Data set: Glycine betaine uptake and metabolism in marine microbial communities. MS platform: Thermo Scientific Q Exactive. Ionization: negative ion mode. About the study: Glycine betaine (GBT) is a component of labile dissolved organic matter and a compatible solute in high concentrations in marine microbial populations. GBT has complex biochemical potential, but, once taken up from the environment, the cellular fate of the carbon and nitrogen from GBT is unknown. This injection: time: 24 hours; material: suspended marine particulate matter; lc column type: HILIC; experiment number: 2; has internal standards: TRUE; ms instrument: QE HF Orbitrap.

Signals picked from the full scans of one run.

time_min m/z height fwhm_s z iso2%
10.43 65.0133 4.4e5 11 - -
10.43 61.0358 3.5e5 27 - -
10.43 85.0283 1.4e5 5 - -
10.43 115.0024 1.1e5 8 - -
10.44 227.8975 2.2e5 44 - -
10.44 316.0886 1.0e5 5 - -
10.46 181.0710 5.1e5 11 - -
10.46 116.9333 1.5e5 36 - -
10.46 130.0272 1.2e5 9 - -
10.48 275.0751 2.1e5 15 - -
10.49 72.0079 2.0e5 22 - -
10.49 289.0697 2.0e5 14 - -
10.51 138.0186 1.8e5 55 - -
10.51 215.0738 1.7e5 82 - -
10.55 60.9664 9.9e5 6 - -
10.55 174.0765 2.2e5 13 - -
10.55 101.0232 1.1e5 17 - -
10.57 61.0055 1.6e5 14 - -
10.60 60.8695 7.6e5 6 - -
10.61 61.0022 6.4e5 5 - -
10.61 61.0269 3.6e5 25 - -
10.61 227.8992 2.2e5 19 - -
10.64 210.0589 1.7e5 50 - -
10.64 228.9318 1.0e5 7 - -
10.64 256.2363 1.0e5 7 - -
10.66 189.0763 2.7e5 7 - -
10.66 60.9729 1.7e5 7 - -
10.67 60.9818 6.8e5 6 - -
10.69 194.9053 4.1e5 20 - -
10.69 174.9538 2.2e5 10 - -
10.69 129.0911 1.7e5 43 - -
10.69 100.0392 1.5e5 31 - -
10.69 96.9836 1.2e5 8 - -
10.69 135.0289 1.2e5 6 - -
10.70 154.9465 9.4e5 13 - -
10.70 65.0133 2.9e5 7 - -
10.70 208.9342 1.2e5 6 - -
10.72 95.9789 5.4e5 20 - -
10.72 96.9762 4.0e5 19 - -
10.72 173.9567 3.1e5 12 - -
10.72 136.0505 2.9e5 12 - -
10.72 122.0347 2.2e5 7 - -
10.72 87.0188 2.2e5 20 - -
10.72 232.9245 2.2e5 15 - -
10.72 102.0548 2.1e5 18 - -
10.72 131.0353 1.9e5 12 - -
10.72 187.0609 1.9e5 17 - -
10.72 111.0552 1.8e5 45 - -
10.72 97.0395 1.7e5 4 - -
10.72 107.0239 1.3e5 7 - -
10.75 339.9043 2.9e5 65 - -
10.77 75.9934 1.4e5 18 - -
10.78 227.8958 2.1e5 16 - -
10.78 404.5589 1.6e5 10 - -
10.80 337.9062 6.4e5 77 - -
10.80 205.1592 2.1e5 67 - -
10.80 117.0183 1.2e5 12 - -
10.81 80.9155 1.8e5 17 - -
10.81 135.9440 1.4e5 12 - -
10.83 60.9566 3.1e5 8 - -
10.83 92.0494 1.5e5 34 - -
10.84 159.0658 2.5e5 20 - -
10.86 172.0067 9.1e4 9 - -
10.86 112.9845 8.4e4 7 - -
10.89 61.0167 8.7e5 8 - -
10.89 60.8695 7.8e5 10 - -
10.89 60.9671 4.8e5 13 - -
10.89 114.9351 2.4e5 48 - -
10.89 161.0448 1.5e5 20 - -
10.90 162.9592 1.6e5 64 - -
10.92 61.0361 2.7e5 20 - -
10.92 60.9569 2.5e5 7 - -
10.92 85.0283 1.6e5 13 - -
10.94 107.0350 7.9e5 6 - -
10.94 61.0270 3.5e5 12 - -
10.94 134.9596 1.6e5 22 - -
10.94 210.0589 1.3e5 16 - -
10.94 172.9761 1.0e5 23 - -
10.95 246.9298 2.5e5 35 - -
10.95 188.9537 1.7e5 9 - -
10.97 191.0556 1.8e5 7 - -
10.98 96.9686 5.3e5 13 - -
10.98 238.9485 1.5e5 11 - -
10.98 102.0548 1.2e5 13 - -
11.00 140.9645 3.0e5 76 - -
11.00 61.9980 2.3e5 7 - -
11.00 92.0494 1.5e5 11 - -
11.00 164.0345 1.2e5 8 - -
11.00 100.0392 1.2e5 5 - -
11.02 136.0506 2.5e5 5 - -
11.03 103.9978 1.5e5 21 - -
11.05 171.1382 1.7e5 107 - -
11.05 101.0232 1.5e5 21 - -
11.06 61.0015 7.6e5 6 - -
11.06 63.9994 1.6e5 10 - -
11.06 147.0667 1.2e5 10 - -
11.08 289.0541 2.1e5 12 - -
11.10 321.0492 1.3e5 10 - -
11.11 157.0113 1.4e5 9 - -
11.13 61.0269 3.4e5 15 - -
11.13 148.9609 2.0e5 84 - -
11.14 61.0174 6.9e5 10 - -
11.14 91.0580 3.6e5 15 - -
11.14 88.0391 1.6e5 11 - -
11.16 60.9571 2.8e5 13 - -
11.16 213.0725 1.7e5 20 - -
11.17 155.0583 7.5e5 18 - -
11.22 227.8996 1.3e5 5 - -
11.29 228.9317 9.0e4 7 - -
11.30 181.0136 1.4e5 14 - -
11.32 115.0389 1.9e5 35 - -
11.32 222.9144 1.8e5 58 - -
11.32 312.1301 1.7e5 7 - -
11.33 90.0085 9.9e5 5 - -
11.33 110.0348 8.9e5 5 - -
11.33 150.0663 8.8e5 4 - -
11.33 133.0508 8.8e5 4 - -
11.33 107.0239 8.8e5 5 - -
11.33 159.0666 8.6e5 4 - -
11.33 171.0668 8.6e5 4 - -
11.33 130.0400 8.6e5 5 - -
11.33 95.0239 8.4e5 4 - -
11.33 81.0446 8.4e5 4 - -
11.33 123.0552 8.3e5 4 - -
11.33 186.0778 8.3e5 4 - -
11.33 93.0082 8.1e5 7 - -
11.33 118.0399 7.8e5 4 - -
11.33 111.0552 7.7e5 7 - -
11.33 124.0505 7.4e5 7 - -
11.33 147.0666 6.8e5 7 - -
11.33 97.0395 6.5e5 8 - -
11.33 138.0662 6.3e5 5 - -
11.33 175.0614 6.2e5 4 - -
11.33 189.0774 6.1e5 4 - -
11.33 162.0664 6.0e5 7 - -
11.33 149.0459 5.9e5 7 - -
11.33 99.0188 5.5e5 5 - -
11.33 177.0773 5.1e5 7 - -
11.33 187.0617 4.8e5 8 - -
11.33 198.0779 4.7e5 7 - -
11.33 93.0333 4.3e5 32 - -
11.33 111.0188 4.2e5 5 - -
11.33 114.0185 4.2e5 5 - -
11.33 121.0395 4.1e5 4 - -
11.33 161.0450 3.9e5 9 - -
11.33 173.0825 3.9e5 9 - -
11.33 202.0730 3.8e5 7 - -
11.33 108.0555 2.5e5 6 - -
11.33 280.1040 2.3e5 11 - -
11.33 210.0781 2.1e5 8 - -
11.33 72.9919 2.0e5 8 - -
11.33 243.0989 2.0e5 11 - -
11.33 72.0079 1.9e5 59 - -
11.33 80.9156 1.4e5 39 - -
11.33 128.0341 1.2e5 12 - -
11.33 100.0392 1.1e5 10 - -
11.35 60.8696 7.8e5 8 - -
11.35 214.0802 1.5e5 84 - -
11.35 96.9588 1.2e5 8 - -
11.38 61.0366 1.8e5 14 - -
11.38 560.8754 1.5e5 27 - -
11.38 280.9057 1.2e5 10 - -
11.39 61.0028 4.9e5 9 - -
11.41 60.9800 4.5e5 7 - -
11.41 78.9176 1.1e5 14 - -
11.42 61.0173 6.2e5 5 - -
11.44 145.0609 4.9e5 13 - -
11.44 61.0271 3.2e5 5 - -
11.44 61.0359 2.6e5 22 - -
11.44 61.0083 1.9e5 8 - -
11.44 116.9333 1.2e5 7 - -
11.46 61.1145 8.1e5 20 - -
11.47 60.9736 2.0e5 13 - -
11.47 238.9483 1.3e5 9 - -
11.47 293.1759 9.1e4 9 - -
11.49 103.9977 1.6e5 39 - -
11.50 131.0353 7.8e5 6 - -
11.50 122.0348 4.9e5 15 - -
11.50 65.9972 3.3e5 7 - -
11.50 125.0344 2.4e5 7 - -
11.50 93.0082 2.3e5 10 - -
11.50 100.0028 1.5e5 5 - -
11.50 96.0079 1.2e5 5 - -
11.52 120.0556 6.0e5 8 - -
11.52 133.0509 4.7e5 7 - -
11.52 121.0395 2.4e5 7 - -
11.53 118.0399 4.2e5 6 - -
11.53 61.0267 2.6e5 25 - -
11.53 144.0557 2.2e5 7 - -
11.53 213.0887 2.1e5 6 - -
11.53 171.1382 1.5e5 24 - -
11.53 156.0558 1.3e5 4 - -
11.55 163.0616 9.9e5 6 - -
11.55 136.0506 8.6e5 6 - -
11.55 148.0506 7.5e5 6 - -
11.55 159.0667 7.1e5 6 - -
11.55 121.0508 6.6e5 8 - -
11.55 157.0511 6.4e5 8 - -
11.55 150.0663 6.2e5 6 - -
11.55 171.0668 6.0e5 7 - -
11.55 186.0778 5.6e5 6 - -
11.55 108.0191 4.7e5 5 - -
11.55 162.0664 4.6e5 6 - -
11.55 175.0616 4.3e5 6 - -
11.55 147.0666 4.2e5 6 - -
11.55 107.0239 3.5e5 8 - -
11.55 149.0459 3.3e5 15 - -
11.55 60.9797 3.1e5 18 - -
11.55 173.0824 2.9e5 15 - -
11.55 202.0728 2.8e5 12 - -
11.55 90.0085 2.8e5 9 - -
11.55 216.0886 2.6e5 5 - -
11.55 135.0664 2.4e5 9 - -
11.55 160.0507 2.0e5 8 - -
11.55 146.0714 2.0e5 19 - -
11.55 188.0563 2.0e5 5 - -
11.55 210.0780 2.0e5 5 - -
11.55 246.9299 1.6e5 35 - -
11.56 72.9919 1.4e5 6 - -
11.58 60.8695 6.9e5 10 - -
11.58 61.0358 3.4e5 10 - -
11.59 194.9052 1.5e5 25 - -
11.59 146.0350 1.3e5 7 - -
11.61 61.0166 9.6e5 12 - -
11.61 60.9674 6.9e5 5 - -
11.61 180.9573 3.2e5 16 - -
11.61 171.0057 2.5e5 11 - -
11.61 101.0232 1.3e5 10 - -
11.63 129.0910 1.4e5 34 - -
11.63 280.9058 1.1e5 6 - -
11.64 60.9780 2.0e5 8 - -
11.64 139.0314 1.7e5 7 - -
11.66 318.0960 2.9e5 11 - -
11.66 187.0616 1.9e5 5 - -
11.66 96.0555 1.4e5 20 - -
11.66 100.0392 1.0e5 12 - -
11.69 293.1762 1.4e5 6 - -
11.70 61.9987 1.4e5 10 - -
11.72 60.9819 5.1e5 6 - -
11.72 85.0283 1.2e5 11 - -
11.73 346.0558 1.7e5 13 - -
11.75 162.9592 1.0e5 13 - -
11.76 210.0589 1.7e5 35 - -
11.76 213.0724 1.5e5 8 - -
11.78 60.9740 1.6e5 8 - -
11.81 61.0095 1.5e5 11 - -
11.81 116.9333 9.9e4 7 - -
11.83 128.0342 6.3e5 12 - -
11.83 186.0252 2.1e5 16 - -
11.83 202.0028 1.5e5 13 - -
11.83 101.0344 1.3e5 5 - -
11.84 168.0270 3.1e5 14 - -
11.84 96.9588 1.7e5 48 - -
11.84 123.9010 1.7e5 36 - -
11.86 61.0042 2.9e5 12 - -
11.86 211.0372 2.4e5 13 - -
11.87 145.0510 9.4e5 4 - -
11.87 92.0242 6.2e5 8 - -
11.87 102.0548 5.7e5 12 - -
11.87 121.0508 5.2e5 5 - -
11.87 122.0349 4.1e5 6 - -
11.87 500.2027 3.2e5 7 - -
11.87 61.0269 2.8e5 9 - -
11.87 375.1312 2.1e5 16 - -
11.87 389.1259 1.6e5 7 - -
11.87 137.0347 1.5e5 7 - -
11.89 60.8695 8.1e5 14 - -
11.89 352.1461 6.0e5 10 - -
11.89 416.1448 4.8e5 12 - -
11.89 355.1534 1.4e5 9 - -
11.90 341.1090 4.6e5 12 - -
11.93 60.9667 9.3e5 7 - -
11.93 88.0391 1.2e5 12 - -
11.95 205.1592 2.4e5 4 - -
11.96 61.0358 3.7e5 10 - -
11.96 138.0186 1.5e5 18 - -
11.98 60.9828 6.3e5 5 - -
11.98 118.0396 4.4e5 4 - -
11.98 213.0724 1.6e5 6 - -
11.98 560.8764 1.3e5 6 - -
12.01 60.8696 5.9e5 6 - -
12.01 89.0133 1.5e5 8 - -
12.02 105.0446 6.3e5 10 - -
12.02 133.0509 5.4e5 10 - -
12.02 118.0399 5.4e5 7 - -
12.02 214.0481 3.7e5 10 - -
12.02 202.0729 2.8e5 8 - -
12.02 61.0044 2.8e5 9 - -
12.02 171.1382 1.5e5 63 - -
12.02 211.0733 1.4e5 6 - -
12.02 135.0554 1.4e5 8 - -
12.02 174.0665 1.1e5 7 - -
12.04 82.0286 6.3e5 8 - -
12.04 108.0191 3.9e5 8 - -
12.04 90.0085 3.8e5 8 - -
12.04 97.0395 3.8e5 6 - -
12.04 125.0345 2.1e5 9 - -
12.04 61.0367 1.9e5 4 - -
12.04 134.0713 1.8e5 7 - -
12.04 164.0457 1.8e5 8 - -
12.04 88.0028 1.7e5 9 - -
12.04 203.0933 1.1e5 6 - -
12.05 92.0242 9.8e5 6 - -
12.05 95.0239 4.0e5 12 - -
12.05 76.0027 3.0e5 4 - -
12.05 111.0188 2.9e5 9 - -
12.05 69.0081 2.8e5 7 - -
12.05 93.0082 2.8e5 10 - -
12.05 116.0243 2.2e5 7 - -
12.05 185.0825 2.2e5 8 - -
12.05 67.0289 2.2e5 7 - -
12.05 225.0890 1.9e5 7 - -
12.05 152.0456 1.8e5 7 - -
12.05 121.0396 1.8e5 7 - -
12.05 162.0777 1.5e5 4 - -
12.05 228.0889 1.3e5 7 - -
12.05 104.0242 1.2e5 7 - -
12.05 156.0558 1.1e5 6 - -
12.07 61.0267 3.1e5 34 - -
12.07 165.0774 1.7e5 8 - -
12.07 123.0189 1.7e5 7 - -
12.07 103.9978 1.5e5 13 - -
12.07 116.9334 1.1e5 10 - -
12.09 131.0353 8.0e5 9 - -
12.09 163.0616 7.5e5 9 - -
12.09 148.0506 6.8e5 10 - -
12.09 134.0349 6.7e5 10 - -
12.09 130.0400 6.2e5 10 - -
12.09 171.0667 5.7e5 12 - -
12.09 157.0511 5.3e5 11 - -
12.09 150.0664 5.1e5 9 - -
12.09 107.0239 3.8e5 6 - -
12.09 100.9844 3.5e5 193 - -
12.09 132.0291 3.4e5 14 - -
12.09 189.0774 3.3e5 6 - -
12.09 173.0823 2.4e5 11 - -
12.09 144.0557 2.3e5 10 - -
12.09 108.0555 2.1e5 19 - -
12.09 137.0346 1.9e5 7 - -
12.09 119.0240 1.8e5 7 - -
12.09 210.0781 1.8e5 9 - -
12.09 96.0079 1.8e5 6 - -
12.09 191.0565 1.8e5 7 - -
12.09 184.0622 1.8e5 7 - -
12.09 200.0937 1.7e5 7 - -
12.09 85.0283 1.5e5 19 - -
12.09 160.0619 1.5e5 5 - -
12.09 215.0738 1.4e5 18 - -
12.10 166.0615 1.6e5 8 - -
12.12 141.0004 1.1e5 11 - -
12.15 103.0024 1.0e5 12 - -
12.16 122.0467 2.3e5 9 - -
12.16 61.0367 1.5e5 4 - -
12.18 227.8975 2.1e5 40 - -
12.18 78.9176 1.5e5 11 - -
12.18 238.9485 1.4e5 15 - -
12.19 147.0289 5.6e5 13 - -
12.19 77.0534 4.2e5 6 - -
12.19 80.9156 1.7e5 24 - -
12.21 171.0153 8.5e5 11 - -
12.21 145.0132 3.6e5 8 - -
12.21 72.0079 2.0e5 47 - -
12.21 239.1053 1.3e5 12 - -
12.22 122.0348 9.8e5 4 - -
12.22 105.0446 8.6e5 5 - -
12.22 134.0350 8.6e5 5 - -
12.22 163.0617 8.5e5 4 - -
12.22 82.0398 8.3e5 4 - -
12.22 120.0556 8.2e5 5 - -
12.22 157.0511 8.0e5 5 - -
12.22 171.0668 7.8e5 4 - -
12.22 82.0286 7.7e5 5 - -
12.22 130.0400 7.4e5 5 - -
12.22 159.0668 6.8e5 8 - -
12.22 150.0664 6.4e5 4 - -
12.22 186.0779 6.3e5 8 - -
12.22 90.0086 6.3e5 7 - -
12.22 123.0553 6.2e5 7 - -
12.22 95.0239 6.0e5 4 - -
12.22 175.0618 6.0e5 5 - -
12.22 81.0445 6.0e5 6 - -
12.22 124.0505 5.9e5 5 - -
12.22 133.0509 5.9e5 5 - -
12.22 111.0552 5.5e5 4 - -
12.22 65.9972 5.2e5 5 - -
12.22 147.0666 4.4e5 4 - -
12.22 108.0191 4.2e5 6 - -
12.22 99.0188 4.2e5 9 - -
12.22 110.0348 4.2e5 5 - -
12.22 177.0774 4.2e5 6 - -
12.22 172.0622 4.1e5 5 - -
12.22 138.0662 4.0e5 18 - -
12.22 198.0779 3.8e5 7 - -
12.22 189.0775 3.7e5 7 - -
12.22 144.0557 3.7e5 7 - -
12.22 149.0459 3.7e5 11 - -
12.22 162.0664 3.6e5 25 - -
12.22 187.0619 3.4e5 6 - -
12.22 125.0345 3.4e5 6 - -
12.22 202.0730 3.4e5 6 - -
